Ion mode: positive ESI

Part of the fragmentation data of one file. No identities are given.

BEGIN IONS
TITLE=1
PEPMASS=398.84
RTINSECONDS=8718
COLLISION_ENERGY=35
398.74 100
379.99 62
381.04 58
357.11 38
354.83 37
353.99 30
338.05 26
387.34 25
357.85 24
310.10 24
END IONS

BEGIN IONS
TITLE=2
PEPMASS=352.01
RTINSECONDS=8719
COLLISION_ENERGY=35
307.85 100
282.22 81
351.76 70
333.43 41
328.86 40
309.85 35
325.84 27
334.13 26
323.90 24
346.96 19
END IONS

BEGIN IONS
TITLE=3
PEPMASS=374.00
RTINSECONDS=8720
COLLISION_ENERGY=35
374.09 100
357.13 100
332.98 78
329.92 78
350.95 77
355.99 67
299.67 47
330.96 37
314.21 34
347.73 34
END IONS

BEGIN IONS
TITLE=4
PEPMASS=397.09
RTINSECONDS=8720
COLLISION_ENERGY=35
352.73 100
378.90 92
320.88 71
355.94 63
373.53 56
341.04 43
310.16 35
387.49 33
353.88 32
321.77 31
END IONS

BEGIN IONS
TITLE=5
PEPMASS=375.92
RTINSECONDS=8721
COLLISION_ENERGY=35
331.98 100
375.88 83
357.95 61
316.15 49
334.95 46
349.65 41
359.12 39
301.84 37
352.88 34
347.52 31
END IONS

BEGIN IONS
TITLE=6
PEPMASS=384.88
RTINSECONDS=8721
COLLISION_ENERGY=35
384.87 100
366.96 37
340.93 30
366.17 30
341.95 22
343.87 17
361.01 16
375.21 16
357.00 14
343.06 14
END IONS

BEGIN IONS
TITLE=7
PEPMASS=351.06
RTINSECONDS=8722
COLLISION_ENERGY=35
327.54 100
351.08 79
332.93 75
306.85 71
324.95 56
309.79 53
307.80 44
274.88 37
323.07 23
272.99 23
END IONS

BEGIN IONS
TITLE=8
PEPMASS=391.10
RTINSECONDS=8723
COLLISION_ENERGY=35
390.77 100
372.81 53
346.92 48
367.87 32
349.85 25
347.89 24
365.88 19
316.88 17
319.02 15
320.50 12
END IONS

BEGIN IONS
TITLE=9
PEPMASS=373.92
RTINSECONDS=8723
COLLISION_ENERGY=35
357.06 100
373.81 23
350.73 19
356.07 17
329.93 10
316.75 8
332.98 8
348.00 7
355.07 6
329.08 6
END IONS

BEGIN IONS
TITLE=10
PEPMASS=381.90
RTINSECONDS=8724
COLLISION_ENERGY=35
381.73 100
337.87 64
291.04 62
363.94 46
355.99 45
309.93 44
340.93 43
325.13 38
340.07 37
338.95 31
END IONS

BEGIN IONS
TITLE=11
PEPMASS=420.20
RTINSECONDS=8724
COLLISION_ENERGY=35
375.89 100
396.85 98
274.81 81
346.09 81
402.00 74
408.36 70
374.94 67
330.85 64
329.84 63
394.74 61
END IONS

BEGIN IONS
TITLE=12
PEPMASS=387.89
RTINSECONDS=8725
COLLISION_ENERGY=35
364.74 100
388.00 95
369.14 85
369.96 83
346.77 82
345.94 71
344.01 67
362.07 65
342.89 54
363.80 53
END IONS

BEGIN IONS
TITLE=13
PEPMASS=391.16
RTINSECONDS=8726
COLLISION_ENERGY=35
372.90 100
367.50 93
148.81 72
318.98 58
346.83 57
349.94 55
347.79 49
348.68 40
364.69 35
346.18 30
END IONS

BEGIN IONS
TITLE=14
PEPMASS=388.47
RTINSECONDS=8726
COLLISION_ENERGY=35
369.99 100
347.01 47
364.79 46
343.97 45
370.99 37
346.01 35
345.02 34
315.98 30
388.86 30
329.02 25
END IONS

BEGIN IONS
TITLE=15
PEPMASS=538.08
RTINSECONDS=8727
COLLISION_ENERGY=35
520.09 100
521.01 57
298.70 47
299.82 45
281.11 35
282.13 33
300.80 23
283.07 15
519.44 14
416.18 5
END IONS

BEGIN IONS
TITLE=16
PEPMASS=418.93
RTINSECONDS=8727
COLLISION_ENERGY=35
418.75 100
400.09 68
374.79 60
375.85 39
395.79 38
359.01 36
400.95 35
392.46 34
329.90 29
345.02 26
END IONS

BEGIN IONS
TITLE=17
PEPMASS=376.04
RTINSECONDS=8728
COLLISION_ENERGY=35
331.92 100
375.85 68
334.87 47
357.72 44
352.66 41
332.85 40
316.06 28
358.42 21
312.05 20
330.98 18
END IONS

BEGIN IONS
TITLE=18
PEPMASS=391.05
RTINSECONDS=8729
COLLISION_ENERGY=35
390.84 100
372.82 53
367.83 52
349.92 37
346.95 34
347.86 25
364.76 25
318.94 23
365.84 15
148.99 15
END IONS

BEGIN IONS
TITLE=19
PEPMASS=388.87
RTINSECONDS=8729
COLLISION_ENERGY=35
388.68 100
371.10 78
345.96 49
344.94 47
315.88 40
347.88 37
365.77 36
347.07 35
370.08 35
344.05 34
END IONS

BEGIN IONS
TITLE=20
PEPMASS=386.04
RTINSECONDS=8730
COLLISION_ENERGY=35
385.83 100
367.91 49
362.86 25
341.59 25
343.00 17
314.10 15
362.00 13
312.05 13
357.86 13
360.79 12
END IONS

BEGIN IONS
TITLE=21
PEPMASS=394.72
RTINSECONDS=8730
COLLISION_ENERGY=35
375.95 100
351.04 79
349.93 74
394.75 68
352.98 64
320.95 55
338.01 43
319.85 42
351.91 38
370.71 38
END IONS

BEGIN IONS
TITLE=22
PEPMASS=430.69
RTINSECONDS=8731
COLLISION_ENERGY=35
320.95 100
359.84 72
318.99 60
342.08 49
358.81 46
360.73 39
385.84 29
388.88 27
411.95 25
208.90 24
END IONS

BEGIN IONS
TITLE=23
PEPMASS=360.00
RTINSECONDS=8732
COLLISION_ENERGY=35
359.73 100
315.97 63
336.89 51
318.81 42
342.16 38
350.69 30
302.21 26
304.05 26
333.31 25
300.13 22
END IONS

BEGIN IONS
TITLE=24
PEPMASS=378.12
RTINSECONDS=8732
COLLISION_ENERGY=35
377.93 100
322.04 69
333.94 65
359.85 51
334.74 40
349.81 32
336.80 24
351.58 21
355.02 20
248.08 19
END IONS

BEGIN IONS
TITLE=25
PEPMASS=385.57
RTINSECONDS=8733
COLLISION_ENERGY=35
385.89 100
366.91 82
341.92 74
340.91 66
344.04 49
361.87 36
368.05 31
359.85 28
325.07 27
313.88 24
END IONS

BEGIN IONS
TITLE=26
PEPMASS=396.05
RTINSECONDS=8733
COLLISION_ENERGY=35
321.86 100
395.73 81
354.01 71
339.96 70
277.97 65
351.89 59
377.78 59
352.81 37
339.12 33
372.87 33
END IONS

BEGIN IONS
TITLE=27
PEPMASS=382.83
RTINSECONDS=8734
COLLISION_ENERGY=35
382.94 100
364.14 59
341.00 52
364.99 46
338.98 42
356.84 36
322.17 28
337.62 25
323.27 22
357.90 22
END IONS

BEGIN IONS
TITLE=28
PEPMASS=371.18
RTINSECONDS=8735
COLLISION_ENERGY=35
355.14 100
370.80 40
347.73 20
352.99 18
326.69 16
327.93 8
329.16 6
345.86 6
329.98 6
344.80 5
END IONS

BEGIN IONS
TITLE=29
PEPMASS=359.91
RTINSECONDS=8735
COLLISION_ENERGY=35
360.01 100
316.01 94
336.77 77
341.13 64
288.04 56
315.26 46
300.20 46
358.36 41
317.11 40
342.05 40
END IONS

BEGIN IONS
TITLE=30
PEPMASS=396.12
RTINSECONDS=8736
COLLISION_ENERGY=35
321.92 100
339.84 92
395.83 80
277.93 54
351.74 45
354.36 37
378.02 36
372.81 28
352.94 23
386.81 22
END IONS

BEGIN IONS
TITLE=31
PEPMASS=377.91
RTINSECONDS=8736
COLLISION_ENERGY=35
333.84 100
332.78 75
322.08 75
377.83 59
360.02 36
351.81 36
320.84 34
349.56 30
266.00 25
354.76 23
END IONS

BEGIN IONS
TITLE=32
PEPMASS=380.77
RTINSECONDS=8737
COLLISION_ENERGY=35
363.04 100
361.89 93
380.89 85
324.01 78
336.88 59
340.11 48
323.00 43
338.96 43
262.85 38
354.88 34
END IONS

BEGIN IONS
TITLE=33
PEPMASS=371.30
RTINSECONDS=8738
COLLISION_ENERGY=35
355.07 100
352.90 9
326.88 7
347.81 7
330.06 5
311.08 4
258.91 3
296.85 3
344.87 3
328.12 3
END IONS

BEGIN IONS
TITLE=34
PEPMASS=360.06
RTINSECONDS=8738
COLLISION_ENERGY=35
359.76 100
336.84 66
315.83 62
342.02 54
318.79 30
316.86 29
299.92 28
333.81 26
289.88 26
288.05 24
END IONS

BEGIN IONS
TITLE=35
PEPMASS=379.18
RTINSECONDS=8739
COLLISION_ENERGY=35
323.06 100
334.90 59
335.90 46
361.05 37
352.66 27
355.82 22
306.81 20
337.88 19
267.00 19
350.80 18
END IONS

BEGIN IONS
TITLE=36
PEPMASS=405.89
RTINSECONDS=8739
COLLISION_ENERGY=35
405.81 100
387.89 68
361.91 61
316.00 53
362.87 49
396.26 49
364.08 48
333.83 44
382.75 43
381.71 38
END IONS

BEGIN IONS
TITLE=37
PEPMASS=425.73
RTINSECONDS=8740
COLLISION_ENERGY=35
381.89 100
425.78 94
399.75 70
407.72 49
382.86 36
384.02 32
337.99 29
380.65 28
416.21 27
402.78 25
END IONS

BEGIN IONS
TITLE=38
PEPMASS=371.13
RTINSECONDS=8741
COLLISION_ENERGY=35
355.16 100
370.85 42
352.76 20
326.85 14
347.81 12
329.95 12
310.88 7
314.41 6
327.97 6
344.88 5
END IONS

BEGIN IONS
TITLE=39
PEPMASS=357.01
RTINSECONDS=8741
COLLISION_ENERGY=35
356.93 100
286.95 73
285.95 46
338.97 38
284.83 37
269.06 33
313.03 30
333.78 26
314.95 20
347.45 19
END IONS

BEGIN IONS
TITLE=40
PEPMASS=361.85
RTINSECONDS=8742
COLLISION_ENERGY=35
317.87 100
362.08 62
316.90 58
343.07 52
338.85 45
344.00 43
245.06 40
319.95 40
335.22 38
318.97 37
END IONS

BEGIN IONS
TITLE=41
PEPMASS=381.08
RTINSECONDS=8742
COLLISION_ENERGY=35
380.75 100
362.81 80
352.78 46
336.78 45
291.07 36
354.88 35
357.98 27
337.75 24
339.96 22
246.87 19
END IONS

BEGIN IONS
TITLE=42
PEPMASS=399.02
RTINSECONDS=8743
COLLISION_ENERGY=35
398.72 100
381.09 35
354.64 32
322.93 26
357.88 18
380.31 15
357.09 14
321.05 13
339.20 11
381.93 10
END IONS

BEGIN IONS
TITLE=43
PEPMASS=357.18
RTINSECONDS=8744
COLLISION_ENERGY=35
356.92 100
286.99 78
338.87 40
312.86 33
315.87 29
333.81 25
285.08 22
268.85 21
330.84 14
354.69 12
END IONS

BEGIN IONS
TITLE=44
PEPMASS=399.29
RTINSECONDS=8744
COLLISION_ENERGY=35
398.90 100
380.82 68
357.86 35
322.91 35
375.79 32
355.02 27
326.89 22
324.92 17
372.68 17
355.98 15
END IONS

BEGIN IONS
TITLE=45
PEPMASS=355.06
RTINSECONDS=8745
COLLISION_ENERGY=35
284.89 100
354.75 25
267.01 25
310.89 12
336.77 11
269.04 8
344.84 7
328.76 7
339.08 6
282.79 5
END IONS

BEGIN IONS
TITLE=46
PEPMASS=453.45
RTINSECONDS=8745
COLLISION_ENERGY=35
434.94 100
408.89 78
411.82 71
435.96 46
409.94 43
378.86 42
429.68 38
363.97 34
380.91 28
426.41 24
END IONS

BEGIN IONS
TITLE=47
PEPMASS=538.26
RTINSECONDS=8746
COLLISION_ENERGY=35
520.99 100
520.07 55
300.85 42
298.93 40
281.08 33
283.09 30
299.80 27
281.95 24
519.34 11
417.14 9
END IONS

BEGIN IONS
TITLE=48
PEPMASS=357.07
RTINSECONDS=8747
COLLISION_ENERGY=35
356.87 100
286.99 63
338.96 28
284.82 27
312.84 22
286.08 22
333.81 17
330.83 15
315.87 14
269.02 13
END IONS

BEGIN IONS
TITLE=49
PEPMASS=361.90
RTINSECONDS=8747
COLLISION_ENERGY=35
317.84 100
361.93 78
344.14 51
318.90 51
317.08 48
338.48 38
343.28 33
303.63 30
289.91 29
335.67 28
END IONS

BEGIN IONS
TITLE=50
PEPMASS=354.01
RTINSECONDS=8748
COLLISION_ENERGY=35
353.79 100
335.89 55
330.75 41
335.28 39
282.94 35
309.97 32
310.78 27
279.59 26
312.12 24
327.78 22
END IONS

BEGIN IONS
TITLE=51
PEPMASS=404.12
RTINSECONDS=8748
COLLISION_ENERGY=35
385.89 100
360.05 90
363.01 67
380.58 54
329.94 47
361.04 44
377.98 40
378.75 34
375.73 31
394.52 29
END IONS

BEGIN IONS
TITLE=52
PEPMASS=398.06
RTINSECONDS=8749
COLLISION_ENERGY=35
397.71 100
379.96 90
382.94 49
356.13 47
355.09 41
373.90 40
337.91 33
310.05 28
341.07 28
353.95 27
END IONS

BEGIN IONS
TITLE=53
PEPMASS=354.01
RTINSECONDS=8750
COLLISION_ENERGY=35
335.81 100
353.90 67
327.78 47
309.92 46
330.71 44
328.89 39
312.85 36
283.17 36
329.89 31
312.24 30
END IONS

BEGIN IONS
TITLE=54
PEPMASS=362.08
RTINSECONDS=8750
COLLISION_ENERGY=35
361.84 100
317.79 85
318.84 58
344.11 56
338.90 37
335.84 33
320.06 29
352.76 21
320.98 20
343.35 19
END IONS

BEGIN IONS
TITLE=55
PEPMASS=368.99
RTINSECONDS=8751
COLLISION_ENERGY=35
368.80 100
350.87 62
345.83 46
324.71 45
327.10 41
342.57 33
325.83 19
363.90 19
328.02 17
282.35 16
END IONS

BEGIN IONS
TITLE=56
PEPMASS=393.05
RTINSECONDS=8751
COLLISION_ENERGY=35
149.01 100
392.90 98
348.94 60
374.88 53
279.94 50
149.93 41
302.97 40
349.92 38
336.95 36
336.13 30
END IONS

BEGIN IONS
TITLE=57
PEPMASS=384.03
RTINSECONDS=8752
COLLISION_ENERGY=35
383.87 100
339.89 37
365.88 32
342.85 25
340.92 18
341.86 16
360.75 15
357.79 15
377.15 13
328.06 12
END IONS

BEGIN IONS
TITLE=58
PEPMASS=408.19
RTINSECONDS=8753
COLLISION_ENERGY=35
317.93 100
318.86 77
389.79 64
335.61 59
363.81 36
336.83 30
366.91 29
364.93 28
333.68 22
384.53 17
END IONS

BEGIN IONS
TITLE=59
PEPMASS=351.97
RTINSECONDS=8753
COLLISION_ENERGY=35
307.72 100
282.17 86
351.71 80
328.76 54
334.06 47
325.77 44
333.33 43
323.74 30
308.92 28
277.79 26
END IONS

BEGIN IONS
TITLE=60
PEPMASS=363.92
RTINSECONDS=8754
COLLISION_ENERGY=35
319.80 100
363.71 94
337.93 54
346.14 46
318.81 41
345.47 34
340.83 29
339.95 29
305.98 27
320.75 26
END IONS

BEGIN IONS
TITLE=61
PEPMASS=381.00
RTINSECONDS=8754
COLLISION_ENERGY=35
380.84 100
336.91 48
363.06 48
362.40 34
325.10 27
291.00 25
352.74 25
357.90 24
339.16 21
324.08 20
END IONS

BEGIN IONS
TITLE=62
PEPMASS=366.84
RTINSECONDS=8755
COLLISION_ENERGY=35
366.93 100
347.98 83
322.86 68
349.07 55
324.98 52
340.85 31
325.87 28
323.88 25
305.87 24
293.91 23
END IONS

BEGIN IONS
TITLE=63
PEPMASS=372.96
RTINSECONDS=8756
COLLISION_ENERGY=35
356.09 100
372.85 24
355.18 19
259.94 12
328.96 11
354.25 11
146.81 9
258.76 9
128.92 9
357.00 8
END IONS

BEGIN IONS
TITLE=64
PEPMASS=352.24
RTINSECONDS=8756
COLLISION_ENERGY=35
282.18 100
334.00 93
307.86 83
328.75 51
308.89 34
326.72 32
323.85 30
310.93 28
325.85 27
328.10 23
END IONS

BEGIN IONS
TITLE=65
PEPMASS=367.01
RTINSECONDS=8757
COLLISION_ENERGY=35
366.77 100
348.77 56
343.78 44
325.25 33
340.93 32
323.00 28
323.79 22
306.21 21
293.92 21
325.94 21
END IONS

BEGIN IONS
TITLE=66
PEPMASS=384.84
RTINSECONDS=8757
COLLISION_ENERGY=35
384.69 100
367.01 40
341.00 27
361.71 16
359.11 15
324.12 15
312.09 15
360.74 14
366.09 13
343.75 12
END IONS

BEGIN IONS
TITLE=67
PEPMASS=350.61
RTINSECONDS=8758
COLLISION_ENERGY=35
326.82 100
332.05 74
305.84 63
308.97 61
350.96 54
307.01 39
275.10 31
290.05 28
324.70 27
324.00 27
END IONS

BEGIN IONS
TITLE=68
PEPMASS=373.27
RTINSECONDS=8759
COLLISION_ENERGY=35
357.07 100
354.95 30
328.87 27
349.78 26
331.92 21
363.97 16
298.86 12
314.07 9
355.94 9
329.88 9
END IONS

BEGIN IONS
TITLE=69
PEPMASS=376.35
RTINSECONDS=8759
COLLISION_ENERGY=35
331.93 100
357.92 87
352.79 72
334.80 56
332.83 50
333.86 33
347.73 28
301.83 23
316.01 22
318.10 22
END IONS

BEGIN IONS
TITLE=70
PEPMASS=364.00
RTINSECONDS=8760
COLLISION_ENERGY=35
319.89 100
363.90 76
345.69 50
318.69 43
335.73 34
306.07 33
340.91 32
337.88 24
322.92 21
308.00 20
END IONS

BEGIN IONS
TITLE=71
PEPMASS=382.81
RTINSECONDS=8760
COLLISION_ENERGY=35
382.86 100
365.17 59
338.97 52
364.26 51
356.76 39
341.07 39
326.05 32
359.80 29
327.08 28
292.03 27
END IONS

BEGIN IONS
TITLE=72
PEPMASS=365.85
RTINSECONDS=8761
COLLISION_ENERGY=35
347.24 100
365.98 86
321.91 77
342.69 56
307.44 56
321.16 47
348.05 44
340.79 43
322.89 36
324.04 35
END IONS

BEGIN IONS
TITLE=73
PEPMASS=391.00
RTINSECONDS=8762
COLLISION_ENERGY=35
390.83 100
372.96 47
346.87 37
349.86 36
367.74 35
347.85 21
317.87 21
365.75 19
364.71 18
386.63 15
END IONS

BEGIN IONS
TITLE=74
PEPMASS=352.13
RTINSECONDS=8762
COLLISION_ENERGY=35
282.18 100
307.81 68
333.91 59
328.84 53
311.02 33
325.74 26
309.99 20
323.69 19
277.79 19
308.81 17
END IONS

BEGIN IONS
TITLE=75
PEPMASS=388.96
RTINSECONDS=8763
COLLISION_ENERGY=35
388.79 100
365.61 51
345.89 42
370.86 41
344.94 36
379.66 32
371.51 25
347.99 25
329.94 24
315.87 21
END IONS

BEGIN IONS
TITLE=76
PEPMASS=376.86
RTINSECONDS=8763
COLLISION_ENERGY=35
332.93 100
376.91 85
331.92 70
353.63 63
358.10 62
358.95 59
333.92 55
317.09 45
350.69 39
335.98 36
END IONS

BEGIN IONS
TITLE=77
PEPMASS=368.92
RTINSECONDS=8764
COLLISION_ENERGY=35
368.81 100
350.78 72
324.88 40
327.14 36
345.85 23
344.86 19
342.84 17
327.98 14
298.88 12
360.08 12
END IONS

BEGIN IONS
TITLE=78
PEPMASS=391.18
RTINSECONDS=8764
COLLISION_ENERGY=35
148.89 100
372.85 89
367.80 86
346.80 65
349.95 60
318.75 46
279.01 39
385.81 38
347.97 32
316.94 32
END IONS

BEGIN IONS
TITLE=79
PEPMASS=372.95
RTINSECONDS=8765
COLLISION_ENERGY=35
356.11 100
372.84 13
355.00 12
357.16 8
260.01 7
328.97 7
354.12 7
259.08 6
146.95 6
241.92 4
END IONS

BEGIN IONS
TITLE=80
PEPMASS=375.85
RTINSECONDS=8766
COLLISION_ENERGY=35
331.98 100
375.95 99
316.09 86
359.16 58
357.26 58
352.86 54
330.97 51
334.89 48
358.07 47
334.24 47
END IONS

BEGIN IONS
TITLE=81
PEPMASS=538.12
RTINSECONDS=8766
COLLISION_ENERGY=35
519.84 100
298.73 46
520.99 40
299.73 36
281.10 31
282.11 28
300.80 18
283.12 13
416.08 7
417.08 4
END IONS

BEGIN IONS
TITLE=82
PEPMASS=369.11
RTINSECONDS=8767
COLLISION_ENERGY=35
368.84 100
350.84 85
324.77 75
342.91 46
325.85 31
298.67 29
327.08 28
340.78 28
327.87 26
310.19 26
END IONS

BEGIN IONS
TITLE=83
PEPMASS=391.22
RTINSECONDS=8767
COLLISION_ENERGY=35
372.93 100
391.07 86
346.84 85
347.85 72
349.85 51
364.81 47
365.86 41
367.73 40
317.96 32
316.80 28
END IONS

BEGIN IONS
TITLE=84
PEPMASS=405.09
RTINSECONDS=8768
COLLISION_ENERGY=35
404.77 100
360.85 73
386.80 64
361.82 32
363.84 24
381.86 21
362.91 20
378.78 19
387.74 17
379.81 17
END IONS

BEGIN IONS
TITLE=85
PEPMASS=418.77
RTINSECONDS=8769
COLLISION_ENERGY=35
418.94 100
374.98 81
400.96 45
409.74 43
377.82 37
374.25 37
400.31 33
345.89 30
344.98 29
376.05 28
END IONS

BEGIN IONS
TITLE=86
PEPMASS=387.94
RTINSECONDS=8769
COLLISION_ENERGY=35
387.83 100
370.02 82
344.97 77
369.22 76
343.96 75
361.83 72
364.81 67
346.93 57
362.71 50
342.97 46
END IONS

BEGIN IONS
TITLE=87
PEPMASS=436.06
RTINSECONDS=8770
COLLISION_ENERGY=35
417.97 100
345.92 78
363.92 47
394.85 43
412.80 37
379.50 35
377.02 29
347.86 27
426.17 24
407.97 21
END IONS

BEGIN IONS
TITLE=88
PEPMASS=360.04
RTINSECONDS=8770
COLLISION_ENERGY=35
359.71 100
336.65 60
318.92 49
342.13 39
299.93 37
350.37 36
288.14 32
316.97 27
341.40 26
316.07 24
END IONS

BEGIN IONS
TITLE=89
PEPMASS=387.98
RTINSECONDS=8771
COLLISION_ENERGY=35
369.99 100
378.60 65
369.20 64
343.93 57
387.88 52
343.16 48
316.09 40
327.96 39
271.05 36
379.51 36
END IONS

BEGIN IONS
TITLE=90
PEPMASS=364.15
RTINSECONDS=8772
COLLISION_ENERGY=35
319.90 100
345.88 97
363.77 83
319.19 68
305.88 52
346.70 45
340.83 37
354.98 34
320.88 34
273.83 27
END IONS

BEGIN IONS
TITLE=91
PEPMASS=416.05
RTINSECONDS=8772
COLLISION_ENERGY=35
415.86 100
397.91 78
372.71 47
371.74 47
328.11 42
392.41 39
345.87 37
343.93 36
287.27 33
327.00 32
END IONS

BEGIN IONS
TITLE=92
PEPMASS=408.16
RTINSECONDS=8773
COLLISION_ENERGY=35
317.79 100
318.92 74
335.75 44
336.77 25
407.76 19
390.17 16
389.53 13
333.94 10
379.76 9
367.04 9
END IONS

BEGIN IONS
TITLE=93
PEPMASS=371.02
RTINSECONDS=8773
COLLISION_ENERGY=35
355.17 100
370.79 19
352.83 15
327.02 11
329.04 8
347.75 7
310.32 6
299.00 6
329.92 5
296.67 5
END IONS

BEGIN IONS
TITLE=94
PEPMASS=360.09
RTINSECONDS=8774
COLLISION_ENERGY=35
315.92 100
359.89 88
341.86 70
336.84 55
333.67 39
317.00 38
302.14 32
319.01 27
334.74 27
288.14 24
END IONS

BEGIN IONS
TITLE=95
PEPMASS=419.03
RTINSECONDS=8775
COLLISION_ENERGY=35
401.02 100
418.73 99
395.78 52
375.96 45
329.94 44
406.70 44
358.08 43
346.88 41
374.89 36
330.94 34
END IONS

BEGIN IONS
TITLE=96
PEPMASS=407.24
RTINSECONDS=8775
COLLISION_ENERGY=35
317.89 100
317.07 46
335.65 45
388.97 33
383.82 18
334.97 17
365.87 13
332.87 10
334.35 10
397.82 10
END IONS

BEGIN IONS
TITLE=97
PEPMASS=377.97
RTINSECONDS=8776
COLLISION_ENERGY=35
321.95 100
333.92 49
265.85 33
377.77 33
360.10 32
361.06 27
248.06 24
319.13 21
320.12 19
337.05 16
END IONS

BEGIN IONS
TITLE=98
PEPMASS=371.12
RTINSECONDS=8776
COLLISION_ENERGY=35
355.11 100
370.83 9
352.96 5
258.92 4
347.96 3
330.10 3
146.91 2
296.89 2
128.98 2
311.21 2
END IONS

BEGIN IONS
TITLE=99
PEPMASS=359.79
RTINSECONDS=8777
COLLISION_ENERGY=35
289.07 100
315.89 97
360.03 96
341.22 87
318.03 87
342.06 80
336.78 68
288.10 68
299.06 58
244.12 56
END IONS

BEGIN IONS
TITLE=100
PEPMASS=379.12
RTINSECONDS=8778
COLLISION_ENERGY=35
323.00 100
378.74 39
361.02 25
335.00 23
355.78 22
266.95 20
362.27 17
350.86 17
338.01 16
322.26 15
END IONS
